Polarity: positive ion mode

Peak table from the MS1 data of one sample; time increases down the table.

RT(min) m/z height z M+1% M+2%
12.00 145.956 1.5e1 - - -
12.00 101.508 7.1e0 - - -
12.01 184.986 3.7e1 - - -
12.01 260.881 3.0e0 - - -
12.02 291.258 1.9e1 - - -
12.02 371.285 1.6e1 - - -
12.02 143.962 3.4e1 - - -
12.02 130.969 2.2e1 - - -
12.02 110.519 1.1e1 - - -
12.02 163.994 1.0e1 - - -
12.02 102.087 5.4e0 - - -
12.02 359.264 3.0e0 - - -
12.02 399.271 3.0e0 - - -
12.03 423.336 1.7e1 - - -
12.03 117.961 1.3e1 - - -
12.03 171.988 5.1e0 - - -
12.03 207.029 3.0e0 - - -
12.04 100.961 4.1e0 - - -
12.06 100.013 1.3e1 - - -
12.06 274.870 7.1e0 - - -
12.06 101.502 7.1e0 - - -
12.06 102.128 6.1e0 - - -
12.07 125.962 9.1e0 - - -
12.07 101.071 9.1e0 - - -
12.07 337.275 7.1e0 - - -
12.07 127.962 4.1e0 - - -
12.08 497.352 3.7e1 - - -
12.08 402.298 1.4e1 - - -
12.09 110.021 2.9e1 - - -
12.09 185.984 6.5e0 - - -
12.09 124.961 5.1e0 - - -
12.09 488.763 2.0e0 - - -
12.10 440.366 3.2e1 - - -
12.10 241.886 2.5e1 - - -
12.10 415.299 2.1e1 - - -
12.10 145.957 1.5e1 - - -
12.10 446.328 6.1e0 - - -
12.10 533.397 6.1e0 - - -
12.10 172.009 4.1e0 - - -
12.11 393.331 1.2e1 - - -
12.11 239.892 4.1e0 - - -
12.12 223.989 1.5e1 - - -
12.12 109.021 5.1e0 - - -
12.13 380.335 2.6e1 - - -
12.13 485.386 7.1e0 - - -
12.13 145.931 6.4e0 - - -
12.13 156.966 6.1e0 - - -
12.13 109.977 3.0e0 - - -
12.13 158.002 6.5e0 - - -
12.14 497.355 2.9e1 - - -
12.14 115.965 2.6e1 - - -
12.14 528.416 1.2e1 - - -
12.14 174.976 3.0e0 - - -
12.15 143.965 3.6e1 - - -
12.15 371.281 2.0e1 - - -
12.15 165.984 1.5e1 - - -
12.16 366.322 2.5e1 - - -
12.16 454.292 1.9e1 - - -
12.16 349.293 1.5e1 - - -
12.16 322.302 8.1e0 - - -
12.16 381.358 7.2e0 - - -
12.16 109.521 6.1e0 - - -
12.18 128.955 2.3e1 - - -
12.18 423.339 1.5e1 - - -
12.18 394.344 1.1e1 - - -
12.18 144.988 7.1e0 - - -
12.19 484.392 2.3e1 - - -
12.19 143.960 3.2e1 - - -
12.19 468.390 9.6e0 - - -
12.19 304.890 5.1e0 - - -
12.19 181.999 3.0e0 - - -
12.20 410.349 2.2e1 - - -
12.20 445.323 2.0e1 - - -
12.20 130.011 6.1e0 - - -
12.20 125.962 6.1e0 - - -
12.21 380.330 3.1e1 - - -
12.21 117.964 1.8e1 - - -
12.21 336.292 1.3e1 - - -
12.21 109.018 3.0e0 - - -
12.22 401.292 3.6e1 - - -
12.22 128.950 2.1e1 - - -
12.22 434.234 6.1e0 - - -
12.22 298.147 2.0e0 - - -
12.23 184.990 3.6e1 - - -
12.23 108.958 4.2e0 - - -
12.23 108.523 3.0e0 - - -
12.24 142.995 1.1e1 - - -
12.24 101.507 7.1e0 - - -
12.24 145.961 1.8e1 - - -
12.24 156.987 8.2e0 - - -
12.24 444.332 3.0e0 - - -
12.25 140.998 2.8e1 - - -
12.25 277.188 1.8e1 - - -
12.25 364.280 2.0e0 - - -
12.26 113.016 2.2e1 - - -
12.26 498.368 8.1e0 - - -
12.27 243.886 2.0e1 - - -
12.27 112.964 1.0e1 - - -
12.27 169.981 8.1e0 - - -
12.27 111.567 5.1e0 - - -
